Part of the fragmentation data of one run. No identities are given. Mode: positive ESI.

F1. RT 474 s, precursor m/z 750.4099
693.3555: 3; 709.3827: 100; 710.3860: 54; 711.3827: 56; 712.3856: 21; 713.3889: 3

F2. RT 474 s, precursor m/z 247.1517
83.0279: 5; 107.0327: 5; 120.0534: 2; 124.0608: 100; 125.0618: 2; 148.0633: 23; 149.0657: 4; 154.0491: 2; 165.0919: 10

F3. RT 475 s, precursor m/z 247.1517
83.0277: 4; 107.0312: 11; 124.0601: 100; 125.0636: 6; 148.0636: 29; 154.0495: 3; 165.0928: 7; 189.0954: 3

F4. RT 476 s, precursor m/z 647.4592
133.0767: 1; 147.0928: 8; 158.9388: 1; 189.1445: 5; 235.0367: 2; 291.1031: 7; 292.1025: 1; 311.1424: 1; 329.1595: 1; 347.1683: 18; 348.1711: 4; 365.1770: 1; 385.2214: 4; 403.2341: 1; 404.2356: 1; 423.2044: 1; 441.2871: 18; 442.2903: 6; 443.2945: 1; 591.3956: 2; 592.3909: 2; 608.4210: 3; 609.4197: 2; 645.3954: 1; 645.4426: 1; 647.4595: 100

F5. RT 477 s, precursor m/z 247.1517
83.0275: 2; 107.0310: 8; 120.0525: 4; 124.0604: 100; 125.0643: 9; 148.0630: 30; 154.0512: 3; 165.0910: 11; 189.0941: 3

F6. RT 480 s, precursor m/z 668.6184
107.9365: 3; 158.9414: 3; 216.9036: 4; 226.9351: 7; 283.2500: 100; 284.2530: 19; 311.2850: 94; 312.2879: 20; 351.1741: 3; 666.6073: 4; 668.6190: 30

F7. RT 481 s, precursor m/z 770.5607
158.9383: 6; 194.9842: 20; 198.9556: 4; 226.9349: 5; 267.0993: 3; 283.2512: 100; 284.2528: 15; 311.2836: 100; 312.2848: 25; 340.3127: 38; 341.3151: 8; 368.3427: 44; 369.3481: 8; 380.3039: 11; 408.3398: 11; 409.3405: 3; 437.1917: 3; 646.5800: 10; 767.1544: 4; 767.4796: 8; 767.7249: 4; 770.5571: 79

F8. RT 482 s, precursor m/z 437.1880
179.0448: 4; 184.8687: 7; 303.1080: 5; 435.2047: 7; 437.1879: 100

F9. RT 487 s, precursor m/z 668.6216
158.9412: 7; 226.9351: 7; 283.2499: 87; 284.2549: 26; 309.2670: 5; 311.2838: 100; 312.2893: 33; 666.7935: 6; 668.6250: 32

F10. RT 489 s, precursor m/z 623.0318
289.9310: 6; 331.9453: 11; 351.9509: 9; 353.9468: 6; 393.9633: 21; 395.9611: 6; 413.9713: 11; 415.9642: 12; 455.9833: 17; 457.9796: 10; 475.9901: 24; 477.9857: 39; 540.0037: 100; 541.0051: 10; 558.0149: 32; 623.0306: 95

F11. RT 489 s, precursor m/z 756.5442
167.0336: 3; 196.9765: 2; 209.0598: 3; 281.0384: 2; 283.2527: 3; 296.0957: 2; 299.0474: 5; 311.2842: 5; 355.0609: 2; 370.3236: 7; 398.3589: 7; 676.5878: 100; 677.5897: 55; 678.5873: 11; 696.3433: 3; 699.0140: 2; 711.3784: 11; 712.3851: 68; 713.3885: 13; 753.4133: 3; 753.4685: 2

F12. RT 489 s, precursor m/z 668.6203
158.9441: 4; 162.0312: 4; 196.9738: 4; 226.9330: 7; 283.2523: 97; 284.2533: 26; 311.2837: 100; 312.2845: 32; 668.6234: 23

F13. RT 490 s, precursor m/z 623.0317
289.9309: 8; 290.9151: 5; 331.9449: 12; 351.9539: 10; 353.9452: 6; 373.9586: 5; 393.9633: 25; 395.9588: 5; 413.9691: 12; 415.9662: 14; 455.9818: 17; 457.9747: 6; 475.9884: 21; 477.9859: 42; 478.9860: 5; 540.0047: 100; 541.0105: 14; 558.0141: 35; 623.0324: 99

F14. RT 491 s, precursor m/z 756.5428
158.9412: 10; 194.9842: 10; 216.9047: 6; 226.9309: 6; 239.0776: 8; 283.2506: 9; 299.0486: 7; 300.0536: 4; 311.2838: 7; 355.0585: 6; 359.0187: 7; 370.3225: 5; 398.3536: 10; 676.5854: 100; 677.5930: 56; 678.5894: 13; 711.3777: 5; 712.3834: 44; 713.3899: 25; 714.3832: 4; 753.4794: 5; 753.6630: 4

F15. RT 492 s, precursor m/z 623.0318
125.9654: 4; 269.9240: 5; 287.9349: 6; 289.9332: 6; 291.9222: 4; 309.9407: 5; 329.9509: 4; 331.9446: 14; 351.9511: 10; 373.9555: 5; 393.9629: 25; 413.9715: 15; 415.9673: 13; 455.9846: 19; 457.9766: 7; 475.9901: 23; 477.9871: 40; 478.9846: 5; 540.0040: 100; 541.0054: 9; 558.0161: 32; 623.0295: 96

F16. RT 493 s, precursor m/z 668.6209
90.9447: 4; 158.9424: 11; 226.9347: 8; 283.2502: 86; 284.2555: 27; 285.2591: 4; 311.2832: 100; 312.2881: 15; 668.6159: 30

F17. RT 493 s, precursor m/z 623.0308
269.9236: 6; 287.9333: 7; 289.9315: 8; 291.9238: 5; 331.9450: 10; 333.9400: 4; 351.9511: 10; 352.9337: 6; 353.9495: 6; 393.9623: 22; 395.9609: 4; 413.9700: 15; 415.9694: 11; 455.9852: 16; 457.9774: 7; 475.9908: 17; 477.9861: 42; 478.9834: 5; 540.0029: 94; 541.0086: 11; 558.0162: 28; 623.0316: 100

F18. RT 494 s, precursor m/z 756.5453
90.9465: 5; 194.9865: 9; 198.9575: 4; 226.9365: 4; 283.2503: 6; 299.0499: 8; 311.2815: 9; 370.3242: 11; 398.3563: 13; 586.9778: 4; 676.5853: 100; 677.5940: 47; 678.5928: 14; 712.3864: 13; 753.4633: 7

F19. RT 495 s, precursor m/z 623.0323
287.9345: 6; 289.9304: 6; 331.9420: 8; 349.9574: 4; 351.9547: 5; 373.9554: 5; 393.9642: 22; 413.9728: 10; 415.9676: 9; 455.9830: 19; 457.9741: 6; 475.9887: 25; 477.9846: 36; 478.9842: 7; 540.0034: 95; 541.0020: 8; 558.0159: 33; 623.0316: 100

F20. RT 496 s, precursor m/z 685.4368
685.4360: 100

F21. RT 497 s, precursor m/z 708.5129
158.9424: 5; 196.9750: 9; 216.9038: 6; 311.2775: 5; 437.1895: 6; 439.1959: 16; 495.2617: 100; 496.2632: 35; 497.2662: 9; 551.3257: 98; 552.3304: 34; 553.3362: 5; 554.3442: 5; 607.3897: 93; 608.3942: 52; 609.3992: 17; 663.4523: 75; 664.4567: 36; 665.4543: 10; 705.3758: 5; 705.4916: 5

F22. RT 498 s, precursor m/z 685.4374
685.4369: 100

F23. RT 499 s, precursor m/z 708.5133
158.9432: 4; 226.9332: 6; 439.2024: 22; 440.1956: 7; 495.2631: 94; 496.2683: 25; 497.2693: 8; 551.3284: 100; 552.3344: 36; 553.3329: 10; 607.3903: 92; 608.3940: 37; 609.4012: 6; 663.4517: 71; 664.4595: 38; 665.4568: 14; 705.3623: 5

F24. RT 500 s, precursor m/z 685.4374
685.4373: 100

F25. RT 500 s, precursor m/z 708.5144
90.9457: 3; 158.9449: 5; 196.9710: 3; 307.0986: 4; 439.1987: 12; 440.2054: 7; 495.2616: 76; 496.2668: 34; 497.2709: 7; 551.3284: 100; 552.3327: 42; 553.3304: 9; 554.3335: 3; 607.3889: 73; 608.3942: 39; 609.3997: 8; 663.4514: 48; 664.4557: 35; 665.4620: 7; 705.3848: 3; 706.3874: 3

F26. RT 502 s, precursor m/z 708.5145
158.9423: 5; 184.8710: 3; 311.2865: 3; 437.1884: 3; 439.2007: 23; 440.2010: 6; 441.2032: 4; 495.2629: 88; 496.2646: 37; 497.2759: 4; 551.3289: 100; 552.3299: 41; 553.3351: 9; 554.3408: 3; 607.3912: 97; 608.3940: 32; 609.3986: 9; 663.4553: 60; 664.4531: 35; 665.4601: 10; 705.4673: 3; 706.3827: 4; 706.4890: 3

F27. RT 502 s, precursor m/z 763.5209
90.9433: 6; 101.0412: 100; 216.9078: 11; 226.9341: 11; 495.2618: 8; 551.3193: 9; 607.3795: 6; 663.4508: 5

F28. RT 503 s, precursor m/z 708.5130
158.9453: 2; 226.9335: 4; 383.1355: 2; 439.1977: 21; 440.1993: 3; 495.2628: 84; 496.2643: 33; 497.2651: 4; 551.3260: 100; 552.3301: 48; 553.3320: 7; 607.3907: 81; 608.3929: 35; 609.4015: 6; 663.4543: 61; 664.4576: 33; 665.4559: 10; 687.4631: 2; 705.4701: 4

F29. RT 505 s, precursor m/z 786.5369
105.0417: 23; 122.0693: 23; 124.0605: 100; 125.0599: 10; 127.0601: 6; 323.1450: 3; 495.2610: 28; 496.2675: 10; 551.3277: 41; 552.3358: 14; 607.3900: 50; 608.3924: 16; 609.4037: 4; 663.4551: 25; 664.4599: 19; 665.4672: 7; 783.1840: 4

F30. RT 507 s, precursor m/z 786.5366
105.0405: 30; 122.0695: 16; 123.0701: 6; 124.0604: 100; 125.0590: 15; 226.9363: 5; 439.1880: 4; 495.2641: 28; 496.2669: 11; 551.3286: 44; 552.3346: 15; 607.3934: 43; 608.3940: 18; 663.4542: 31; 664.4500: 15; 665.4464: 4; 783.1938: 5; 784.1219: 4

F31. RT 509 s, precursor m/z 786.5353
105.0404: 24; 122.0698: 17; 123.0729: 3; 124.0604: 100; 125.0584: 12; 226.9332: 3; 439.2041: 6; 495.2632: 31; 496.2687: 7; 551.3251: 39; 552.3304: 16; 553.3354: 5; 607.3912: 45; 608.3941: 17; 663.4548: 37; 664.4600: 13; 783.1860: 3; 783.6187: 3

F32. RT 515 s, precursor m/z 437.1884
71.9479: 5; 267.1066: 11; 303.1100: 10; 435.1713: 6; 435.2115: 8; 435.2710: 5; 437.1856: 100

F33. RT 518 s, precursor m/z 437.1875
71.9481: 5; 90.9459: 5; 209.0618: 5; 299.1091: 6; 326.1918: 5; 435.2201: 13; 437.1883: 100

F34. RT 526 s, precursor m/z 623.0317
158.9393: 4; 226.9355: 5; 269.9224: 5; 289.9282: 6; 311.9379: 4; 329.9503: 4; 331.9447: 16; 333.9419: 4; 334.9268: 4; 351.9486: 6; 353.9432: 4; 371.9616: 5; 373.9558: 5; 393.9624: 20; 395.9618: 6; 413.9708: 14; 415.9650: 10; 455.9796: 16; 457.9757: 5; 475.9907: 15; 477.9865: 25; 540.0047: 100; 541.0093: 8; 558.0144: 25; 559.0174: 4; 620.7106: 7; 623.0322: 77

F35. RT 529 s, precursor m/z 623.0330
247.9175: 5; 248.9630: 5; 269.9195: 6; 287.9332: 9; 289.9245: 5; 290.9164: 6; 291.9325: 5; 331.9430: 13; 332.9354: 5; 340.3545: 6; 351.9548: 11; 352.9418: 5; 391.9654: 5; 393.9630: 22; 413.9688: 19; 415.9647: 14; 455.9850: 12; 457.9858: 5; 475.9905: 25; 477.9866: 36; 540.0038: 100; 541.0086: 13; 558.0140: 34; 620.7032: 5; 623.0318: 96

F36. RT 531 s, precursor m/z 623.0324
125.9678: 5; 226.9353: 10; 269.9239: 5; 287.9361: 8; 290.9127: 4; 291.9219: 6; 311.9408: 4; 331.9459: 11; 351.9498: 9; 393.9620: 17; 395.9626: 6; 411.9763: 5; 413.9696: 15; 415.9723: 9; 455.9826: 20; 457.9780: 5; 475.9911: 22; 477.9840: 42; 478.9747: 5; 540.0024: 100; 541.0071: 10; 558.0144: 32; 559.0181: 4; 620.7090: 6; 623.0302: 92

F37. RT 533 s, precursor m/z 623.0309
90.9445: 5; 158.9415: 7; 226.9353: 6; 247.9165: 4; 289.9298: 7; 291.9239: 4; 309.9377: 5; 329.9526: 5; 331.9438: 12; 333.9374: 4; 351.9567: 4; 393.9644: 18; 395.9620: 5; 413.9701: 17; 415.9609: 13; 455.9825: 11; 457.9795: 8; 475.9905: 21; 477.9877: 39; 478.9851: 5; 540.0035: 100; 541.0075: 9; 558.0135: 39; 559.0148: 4; 602.0149: 5; 620.7055: 7; 623.0345: 100

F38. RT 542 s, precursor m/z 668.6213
123.0164: 4; 158.9423: 14; 215.9801: 4; 226.9333: 23; 283.2505: 100; 284.2534: 16; 309.2705: 11; 311.2838: 69; 312.2834: 25; 313.2876: 5; 666.6392: 5; 668.6168: 29

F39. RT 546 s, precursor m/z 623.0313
287.9358: 6; 289.9329: 5; 329.9465: 5; 331.9446: 13; 351.9496: 6; 353.9462: 5; 373.9585: 7; 393.9658: 16; 395.9619: 5; 411.9737: 4; 413.9686: 15; 415.9645: 13; 455.9820: 24; 457.9774: 7; 475.9902: 24; 477.9849: 37; 540.0049: 100; 541.0076: 12; 558.0173: 34; 623.0327: 89

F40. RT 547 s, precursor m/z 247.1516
83.0277: 5; 107.0317: 11; 124.0604: 100; 125.0637: 9; 148.0630: 30; 165.0910: 9; 189.0934: 3

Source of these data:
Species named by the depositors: Skin microbe isolates
MS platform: impact HD
Medium: TSB
Material: culture extract of skin isolate
Setting: human skin isolate
Extract: SPE HLB, 100% MeOH elution
Title: Human Skin Microbiome Isolates
